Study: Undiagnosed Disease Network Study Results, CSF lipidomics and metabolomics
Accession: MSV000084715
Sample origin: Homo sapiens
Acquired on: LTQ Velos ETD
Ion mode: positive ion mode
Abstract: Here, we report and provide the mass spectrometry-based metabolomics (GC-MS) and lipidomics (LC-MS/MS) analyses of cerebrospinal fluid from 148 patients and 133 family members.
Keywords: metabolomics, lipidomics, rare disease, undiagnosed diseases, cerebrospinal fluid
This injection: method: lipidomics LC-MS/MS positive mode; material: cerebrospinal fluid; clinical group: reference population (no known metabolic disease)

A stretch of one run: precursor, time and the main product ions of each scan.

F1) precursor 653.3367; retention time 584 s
181.026 | 23; 329.098 | 7; 369.183 | 100; 409.064 | 8; 447.171 | 31; 541.158 | 26; 597.220 | 50; 621.311 | 6

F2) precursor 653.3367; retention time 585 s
369.130 | 100; 447.129 | 28; 541.127 | 4; 597.217 | 56

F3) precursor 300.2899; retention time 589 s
255.249 | 100; 300.286 | 74

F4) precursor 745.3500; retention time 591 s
133.086 | 16; 177.112 | 10; 387.149 | 15; 388.152 | 6; 575.174 | 15; 576.184 | 6; 631.236 | 75; 632.241 | 52; 633.234 | 33; 687.298 | 100; 688.301 | 89; 689.297 | 56; 745.347 | 13

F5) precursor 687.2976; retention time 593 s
198.993 | 19; 331.087 | 24; 387.150 | 66; 519.111 | 15; 575.174 | 77; 631.237 | 100; 687.300 | 23

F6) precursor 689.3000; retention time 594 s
198.993 | 7; 200.989 | 16; 331.087 | 5; 332.090 | 5; 333.084 | 21; 387.150 | 11; 388.153 | 16; 389.147 | 58; 521.109 | 14; 575.174 | 5; 576.177 | 20; 577.172 | 77; 632.240 | 25; 633.235 | 100; 689.299 | 23

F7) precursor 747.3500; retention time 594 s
687.466 | 24; 688.341 | 56; 689.292 | 100

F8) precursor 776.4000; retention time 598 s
687.396 | 6; 688.490 | 11; 689.362 | 100; 759.628 | 5

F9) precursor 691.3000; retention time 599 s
200.990 | 40; 201.993 | 9; 333.084 | 28; 334.087 | 26; 335.090 | 7; 389.147 | 51; 390.150 | 71; 391.153 | 26; 521.109 | 8; 522.112 | 19; 523.114 | 9; 577.172 | 24; 578.175 | 91; 579.177 | 57; 633.234 | 13; 634.238 | 100; 635.240 | 76; 691.303 | 19

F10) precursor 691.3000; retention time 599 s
578.206 | 5; 633.701 | 26; 634.429 | 100; 635.253 | 32

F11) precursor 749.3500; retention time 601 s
689.359 | 56; 690.326 | 100; 691.350 | 23

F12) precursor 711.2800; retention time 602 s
710.353 | 100; 711.247 | 96

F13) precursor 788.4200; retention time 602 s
446.355 | 4; 560.376 | 23; 561.605 | 7; 602.433 | 5; 668.512 | 7; 685.323 | 6; 687.375 | 100; 689.287 | 17; 703.445 | 21; 728.454 | 11; 730.497 | 7; 731.187 | 4; 744.197 | 9; 745.592 | 6; 752.245 | 8; 756.591 | 9; 770.718 | 21; 771.660 | 70

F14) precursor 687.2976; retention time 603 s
198.993 | 20; 331.086 | 24; 387.150 | 66; 519.111 | 14; 575.174 | 79; 631.236 | 100; 687.299 | 24

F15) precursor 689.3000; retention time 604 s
198.992 | 5; 200.989 | 16; 331.086 | 5; 332.090 | 5; 333.084 | 20; 387.149 | 9; 388.153 | 13; 389.146 | 59; 521.108 | 15; 576.177 | 18; 577.171 | 75; 632.239 | 21; 633.234 | 100; 689.298 | 23

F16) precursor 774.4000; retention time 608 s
588.421 | 15; 614.527 | 17; 643.571 | 14; 676.401 | 17; 687.308 | 100; 688.732 | 20; 689.435 | 31; 697.659 | 31; 711.108 | 17; 714.461 | 43; 715.659 | 18; 730.633 | 16; 736.009 | 16; 738.437 | 19; 748.835 | 12; 756.302 | 56; 757.106 | 26; 757.743 | 23

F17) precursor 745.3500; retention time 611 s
355.280 | 5; 615.277 | 10; 657.534 | 6; 660.017 | 14; 661.168 | 5; 663.259 | 6; 685.149 | 31; 686.520 | 11; 687.296 | 100; 689.148 | 14; 699.509 | 6; 701.148 | 5; 709.414 | 6; 710.777 | 8; 713.276 | 5; 726.666 | 17; 727.580 | 54; 728.535 | 32

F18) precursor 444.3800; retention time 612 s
110.111 | 30; 110.994 | 30; 147.099 | 34; 166.822 | 35; 169.975 | 35; 268.029 | 33; 325.331 | 52; 341.018 | 100; 346.430 | 31; 359.029 | 58; 359.379 | 33; 391.678 | 36; 401.796 | 34; 405.101 | 33

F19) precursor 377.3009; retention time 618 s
85.074 | 83; 87.048 | 11; 92.053 | 37; 101.064 | 9; 102.049 | 14; 109.052 | 8; 132.061 | 51; 135.079 | 18; 195.185 | 21; 209.112 | 8; 247.088 | 16; 261.201 | 14; 317.090 | 23; 319.152 | 8; 341.284 | 14; 358.716 | 9; 359.323 | 100; 360.228 | 40

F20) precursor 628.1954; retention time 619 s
184.052 | 12; 371.134 | 10; 415.216 | 32; 439.848 | 16; 526.388 | 10; 542.997 | 30; 543.791 | 10; 564.967 | 11; 568.247 | 53; 570.100 | 35; 583.856 | 13; 592.372 | 13; 593.345 | 22; 598.282 | 10; 610.369 | 56; 611.492 | 100; 612.731 | 10; 619.483 | 22

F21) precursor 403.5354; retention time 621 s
102.122 | 6; 103.050 | 100; 104.071 | 27; 109.081 | 5; 110.151 | 11; 138.164 | 6; 156.072 | 4; 174.155 | 54; 175.094 | 29; 269.262 | 33; 270.208 | 59; 271.160 | 9; 303.077 | 11; 329.114 | 19; 343.121 | 13; 345.074 | 7; 347.102 | 5; 386.266 | 17

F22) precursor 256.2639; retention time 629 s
130.084 | 8; 170.219 | 7; 196.073 | 14; 197.047 | 16; 199.245 | 6; 210.135 | 11; 212.263 | 6; 214.244 | 7; 215.133 | 11; 220.106 | 12; 221.267 | 9; 228.036 | 4; 238.180 | 71; 239.190 | 100; 254.177 | 4

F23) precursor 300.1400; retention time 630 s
168.152 | 7; 174.141 | 6; 212.200 | 5; 214.922 | 5; 237.088 | 9; 239.874 | 8; 241.106 | 12; 242.182 | 5; 255.245 | 24; 258.790 | 4; 265.203 | 15; 272.253 | 6; 283.245 | 100

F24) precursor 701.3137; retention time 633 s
198.993 | 21; 331.086 | 24; 387.149 | 74; 505.095 | 16; 533.126 | 8; 561.158 | 84; 589.189 | 55; 617.220 | 53; 645.251 | 100; 673.283 | 10; 701.314 | 31

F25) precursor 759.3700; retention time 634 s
280.903 | 5; 374.184 | 5; 505.185 | 31; 506.239 | 8; 665.692 | 4; 674.159 | 6; 675.097 | 7; 683.761 | 8; 699.315 | 11; 700.692 | 11; 701.384 | 100; 702.382 | 19; 703.406 | 9; 726.430 | 13; 727.336 | 12; 740.555 | 6; 741.485 | 15

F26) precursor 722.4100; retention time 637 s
532.258 | 38; 533.230 | 7; 705.406 | 3; 722.417 | 100

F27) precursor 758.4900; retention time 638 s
281.062 | 20; 374.194 | 21; 429.035 | 17; 503.101 | 26; 505.330 | 100; 673.175 | 24; 698.376 | 32; 699.357 | 15; 700.459 | 16; 701.351 | 73; 702.417 | 44; 725.457 | 24; 726.381 | 91; 727.502 | 29; 740.509 | 27; 741.394 | 52; 748.786 | 19; 758.496 | 78

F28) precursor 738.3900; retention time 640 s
229.076 | 4; 462.272 | 4; 467.388 | 5; 493.381 | 5; 521.454 | 4; 548.187 | 100; 549.244 | 16; 610.182 | 4; 653.051 | 7; 678.382 | 6; 679.576 | 7; 680.558 | 4; 681.274 | 5; 694.113 | 6; 695.232 | 5; 720.459 | 12; 721.418 | 13

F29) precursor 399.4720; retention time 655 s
114.988 | 26; 146.037 | 12; 199.054 | 14; 255.200 | 12; 267.139 | 5; 269.141 | 5; 299.126 | 100; 300.107 | 7; 311.229 | 5; 339.244 | 5; 341.173 | 4; 343.223 | 4; 353.328 | 7; 381.256 | 35; 382.349 | 8

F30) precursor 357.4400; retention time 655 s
269.260 | 1; 310.300 | 1; 338.651 | 1; 339.330 | 2; 357.435 | 100

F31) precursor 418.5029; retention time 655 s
98.975 | 10; 357.435 | 5; 376.456 | 100; 377.460 | 28

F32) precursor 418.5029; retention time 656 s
360.151 | 14; 375.138 | 4; 376.420 | 100; 377.430 | 58; 383.253 | 5; 400.428 | 13; 401.297 | 22

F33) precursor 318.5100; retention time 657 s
95.108 | 100; 126.155 | 7; 298.676 | 4

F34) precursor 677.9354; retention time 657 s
357.439 | 18; 376.456 | 100; 377.460 | 22

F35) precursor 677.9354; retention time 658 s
357.435 | 42; 359.420 | 100; 376.404 | 41; 377.379 | 6; 661.436 | 11

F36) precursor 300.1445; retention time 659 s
137.091 | 6; 155.116 | 4; 167.929 | 12; 182.141 | 5; 222.247 | 4; 236.126 | 6; 239.965 | 16; 241.094 | 10; 245.034 | 6; 254.261 | 19; 255.095 | 5; 257.194 | 6; 264.260 | 7; 265.222 | 5; 268.329 | 7; 282.245 | 65; 283.188 | 100; 285.269 | 7

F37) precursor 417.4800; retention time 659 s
98.975 | 3; 174.149 | 2; 357.439 | 29; 375.448 | 7; 376.456 | 29; 417.483 | 100

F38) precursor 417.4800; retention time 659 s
358.432 | 100; 359.360 | 4; 376.390 | 16

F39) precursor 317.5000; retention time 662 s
96.129 | 18; 108.016 | 10; 111.138 | 100; 112.153 | 10; 121.149 | 14; 126.152 | 17; 133.015 | 7; 154.183 | 7; 207.217 | 21; 222.283 | 27; 255.281 | 6; 271.310 | 12; 299.235 | 15

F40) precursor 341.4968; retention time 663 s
74.095 | 13; 123.093 | 8; 137.073 | 10; 139.090 | 8; 183.139 | 14; 185.109 | 9; 209.063 | 37; 253.163 | 30; 257.197 | 10; 267.207 | 19; 281.137 | 37; 283.146 | 12; 285.296 | 17; 295.215 | 15; 299.330 | 12; 305.122 | 11; 323.173 | 100; 324.334 | 11

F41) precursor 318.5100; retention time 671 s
101.137 | 50; 165.183 | 58; 196.142 | 55; 221.816 | 45; 236.282 | 51; 253.735 | 43; 301.305 | 100

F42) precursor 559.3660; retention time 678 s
295.205 | 10; 370.292 | 6; 373.227 | 9; 405.278 | 7; 441.768 | 7; 447.161 | 11; 483.267 | 8; 498.549 | 10; 499.437 | 23; 500.858 | 13; 501.532 | 14; 503.332 | 8; 513.309 | 8; 523.470 | 12; 540.455 | 9; 541.476 | 100; 542.476 | 25; 549.803 | 10

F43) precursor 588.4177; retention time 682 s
287.168 | 13; 458.284 | 22; 498.144 | 17; 501.381 | 44; 502.795 | 62; 507.276 | 25; 528.153 | 42; 529.302 | 36; 530.316 | 33; 531.253 | 22; 545.224 | 24; 552.279 | 23; 553.241 | 32; 555.549 | 13; 569.347 | 47; 570.341 | 82; 571.256 | 100; 579.711 | 14

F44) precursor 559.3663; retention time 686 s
501.343 | 4; 503.231 | 100; 504.304 | 8; 523.425 | 6; 541.290 | 23; 542.364 | 11

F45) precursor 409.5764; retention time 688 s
108.053 | 6; 109.077 | 100; 138.104 | 16; 391.397 | 13

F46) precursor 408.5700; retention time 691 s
108.096 | 53; 109.102 | 100; 348.258 | 13

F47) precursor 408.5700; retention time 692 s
108.084 | 46; 109.077 | 100; 138.106 | 29; 153.151 | 8; 295.056 | 13; 296.172 | 12; 348.431 | 52; 349.275 | 12; 350.160 | 5; 351.061 | 6; 365.204 | 5; 372.236 | 5; 373.282 | 6; 377.410 | 5; 390.389 | 44; 391.196 | 28; 400.269 | 11

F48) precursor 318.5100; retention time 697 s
108.130 | 75; 143.188 | 50; 157.052 | 29; 182.947 | 15; 185.067 | 39; 187.085 | 15; 192.202 | 21; 233.210 | 17; 250.216 | 32; 257.901 | 17; 259.196 | 19; 300.309 | 38; 301.198 | 100

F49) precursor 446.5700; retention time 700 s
104.065 | 10; 105.144 | 5; 128.084 | 13; 147.118 | 100

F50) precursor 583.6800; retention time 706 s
219.231 | 17; 311.300 | 11; 423.205 | 14; 453.226 | 10; 485.304 | 9; 493.413 | 27; 495.063 | 10; 498.301 | 12; 499.088 | 8; 501.265 | 12; 507.419 | 16; 523.262 | 53; 524.385 | 33; 525.534 | 100; 527.232 | 14; 547.706 | 16; 565.176 | 38; 566.318 | 24

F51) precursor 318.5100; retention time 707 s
79.027 | 24; 107.134 | 12; 137.109 | 11; 138.121 | 14; 155.034 | 16; 157.186 | 44; 188.016 | 15; 189.059 | 17; 192.102 | 11; 215.064 | 14; 241.034 | 13; 243.087 | 11; 247.160 | 15; 258.288 | 17; 261.002 | 11; 274.017 | 15; 300.203 | 43; 301.224 | 100

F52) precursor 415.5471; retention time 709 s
115.067 | 100

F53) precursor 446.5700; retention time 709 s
105.050 | 5; 128.076 | 10; 147.077 | 100; 428.388 | 5; 429.321 | 6; 430.153 | 5

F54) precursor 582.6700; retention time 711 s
337.276 | 13; 355.375 | 13; 481.668 | 11; 497.055 | 35; 498.202 | 15; 508.033 | 10; 509.278 | 11; 521.152 | 14; 522.251 | 34; 523.229 | 22; 524.476 | 48; 525.188 | 29; 526.198 | 40; 546.272 | 15; 547.293 | 23; 564.429 | 65; 565.362 | 100; 573.240 | 10

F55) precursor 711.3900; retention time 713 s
93.112 | 12; 125.990 | 16; 160.986 | 14; 231.166 | 16; 282.820 | 13; 283.108 | 30; 339.171 | 23; 369.184 | 28; 424.485 | 15; 597.270 | 51; 631.345 | 15; 653.335 | 100

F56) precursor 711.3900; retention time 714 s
653.339 | 100; 693.369 | 8

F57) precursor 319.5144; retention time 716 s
95.097 | 11; 121.047 | 7; 123.030 | 14; 135.141 | 8; 137.087 | 8; 151.189 | 10; 165.127 | 6; 191.214 | 4; 205.221 | 5; 219.265 | 7; 221.219 | 7; 235.134 | 6; 249.290 | 8; 263.214 | 7; 301.277 | 100

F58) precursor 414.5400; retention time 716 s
115.099 | 100

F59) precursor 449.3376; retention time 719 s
147.099 | 100; 148.102 | 17; 201.183 | 9; 210.993 | 11; 343.162 | 9

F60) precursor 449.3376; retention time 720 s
290.279 | 26; 291.211 | 30; 309.184 | 15; 319.197 | 9; 329.219 | 10; 365.231 | 16; 375.398 | 15; 389.127 | 32; 390.078 | 14; 391.226 | 30; 393.272 | 29; 407.232 | 9; 413.453 | 22; 414.332 | 9; 417.454 | 11; 421.686 | 19; 431.240 | 100; 432.384 | 22

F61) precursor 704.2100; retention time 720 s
297.087 | 14; 371.160 | 11; 372.073 | 16; 373.155 | 40; 429.064 | 14; 430.982 | 15; 445.186 | 14; 446.143 | 23; 447.064 | 74; 619.048 | 17; 644.266 | 26; 646.308 | 19; 668.049 | 27; 669.075 | 100; 685.738 | 36; 686.526 | 29; 687.281 | 26; 695.299 | 33

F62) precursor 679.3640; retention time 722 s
313.123 | 29; 345.405 | 22; 373.180 | 18; 424.073 | 17; 435.172 | 37; 457.026 | 27; 469.378 | 15; 478.412 | 18; 513.147 | 21; 559.605 | 51; 566.017 | 16; 591.365 | 56; 594.591 | 24; 621.399 | 52; 633.598 | 20; 653.526 | 39; 661.585 | 100; 662.515 | 89

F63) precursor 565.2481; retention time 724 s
215.137 | 5; 241.187 | 5; 271.207 | 11; 279.074 | 6; 335.158 | 18; 453.108 | 7; 509.182 | 100

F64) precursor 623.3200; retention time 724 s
147.117 | 2; 148.121 | 1; 244.997 | 2; 295.111 | 1; 296.113 | 1; 321.030 | 1; 377.092 | 2; 378.095 | 2; 379.098 | 1; 433.154 | 7; 434.158 | 16; 435.160 | 12; 511.191 | 1; 567.255 | 1; 623.317 | 100

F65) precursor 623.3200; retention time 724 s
241.145 | 5; 242.170 | 5; 243.261 | 4; 271.173 | 6; 272.203 | 9; 273.246 | 8; 335.223 | 5; 336.160 | 10; 337.239 | 7; 433.151 | 13; 434.177 | 22; 435.143 | 10; 510.205 | 17; 511.163 | 29; 566.302 | 28; 567.238 | 100

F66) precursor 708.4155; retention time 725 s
479.302 | 6; 549.239 | 8; 578.303 | 6; 588.353 | 7; 608.285 | 6; 621.167 | 64; 622.408 | 42; 623.496 | 13; 640.569 | 9; 644.131 | 6; 648.323 | 22; 650.370 | 11; 668.715 | 7; 672.341 | 10; 689.939 | 9; 690.613 | 15; 691.516 | 29; 708.420 | 100

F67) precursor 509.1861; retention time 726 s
223.053 | 12; 279.082 | 9; 397.107 | 4; 453.093 | 100; 460.128 | 15; 509.194 | 19

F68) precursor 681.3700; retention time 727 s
227.250 | 4; 367.313 | 4; 596.022 | 8; 621.312 | 46; 622.324 | 100; 623.237 | 9; 653.117 | 5; 662.956 | 5; 664.854 | 4; 673.056 | 11

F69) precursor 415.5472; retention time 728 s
115.044 | 100

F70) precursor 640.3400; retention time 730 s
582.300 | 5; 583.280 | 4; 584.240 | 8; 622.333 | 14; 623.405 | 100

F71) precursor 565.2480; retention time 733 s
241.262 | 4; 271.204 | 10; 279.062 | 6; 335.108 | 19; 453.056 | 7; 509.105 | 100

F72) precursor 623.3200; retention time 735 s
147.117 | 2; 148.121 | 1; 159.081 | 1; 189.165 | 1; 215.144 | 1; 244.997 | 1; 271.205 | 1; 272.209 | 2; 273.212 | 1; 296.113 | 1; 378.095 | 1; 379.098 | 1; 433.153 | 4; 434.158 | 11; 435.160 | 12; 511.191 | 2; 567.250 | 1; 623.317 | 100

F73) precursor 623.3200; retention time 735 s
241.158 | 5; 242.177 | 5; 243.152 | 4; 271.186 | 6; 272.179 | 8; 273.133 | 6; 335.194 | 6; 336.157 | 10; 337.140 | 8; 510.185 | 15; 511.155 | 27; 565.438 | 4; 566.280 | 23; 567.237 | 100

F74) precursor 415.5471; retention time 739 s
115.054 | 100
